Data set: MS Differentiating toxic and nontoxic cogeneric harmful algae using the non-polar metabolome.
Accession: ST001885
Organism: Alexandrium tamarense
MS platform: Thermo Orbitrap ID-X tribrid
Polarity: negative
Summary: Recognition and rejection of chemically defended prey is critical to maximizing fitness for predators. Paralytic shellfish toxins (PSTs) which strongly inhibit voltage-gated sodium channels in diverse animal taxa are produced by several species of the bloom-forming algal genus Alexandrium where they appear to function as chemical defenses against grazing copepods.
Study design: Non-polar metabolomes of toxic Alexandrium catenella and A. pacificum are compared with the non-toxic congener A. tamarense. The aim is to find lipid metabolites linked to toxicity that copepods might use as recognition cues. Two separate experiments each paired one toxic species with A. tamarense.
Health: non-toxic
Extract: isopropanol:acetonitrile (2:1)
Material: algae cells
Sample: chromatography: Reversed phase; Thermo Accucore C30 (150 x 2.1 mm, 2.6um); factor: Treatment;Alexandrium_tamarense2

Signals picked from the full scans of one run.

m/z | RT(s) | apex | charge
834.514 | 145 | 3.6e5 | -
513.454 | 145 | 3.5e5 | -
927.493 | 145 | 3.4e5 | -
397.296 | 145 | 3.4e5 | -
605.478 | 145 | 3.4e5 | -
855.490 | 145 | 3.1e5 | -
665.355 | 145 | 2.8e5 | -
858.509 | 145 | 2.7e5 | -
633.509 | 145 | 2.6e5 | -
912.531 | 145 | 2.6e5 | -
380.159 | 145 | 2.2e5 | -
811.558 | 145 | 1.9e5 | -
712.509 | 145 | 1.8e5 | -
903.551 | 146 | 5.7e5 | -
933.562 | 146 | 3.1e5 | -
883.554 | 146 | 2.7e5 | -
715.479 | 147 | 3.8e5 | -
401.291 | 147 | 3.5e5 | -
469.427 | 147 | 2.7e5 | -
867.559 | 147 | 7.4e5 | 1
159.975 | 147 | 7.3e5 | -
501.315 | 147 | 6.6e5 | 1
436.302 | 147 | 6.5e5 | -
962.932 | 147 | 5.3e5 | -
718.567 | 147 | 5.3e5 | -
475.358 | 147 | 5.2e5 | -
857.506 | 147 | 3.3e5 | -
156.981 | 147 | 3.2e5 | -
671.453 | 147 | 3.0e5 | -
545.399 | 147 | 2.8e5 | -
884.594 | 147 | 2.8e5 | -
917.530 | 147 | 2.3e5 | -
925.476 | 147 | 2.2e5 | -
1465.969 | 147 | 2.2e5 | -
835.533 | 147 | 1.9e5 | -
621.377 | 148 | 5.3e5 | 1
576.354 | 148 | 4.8e5 | -
1255.870 | 148 | 2.9e5 | 1
558.310 | 148 | 2.8e5 | -
731.430 | 148 | 2.7e5 | -
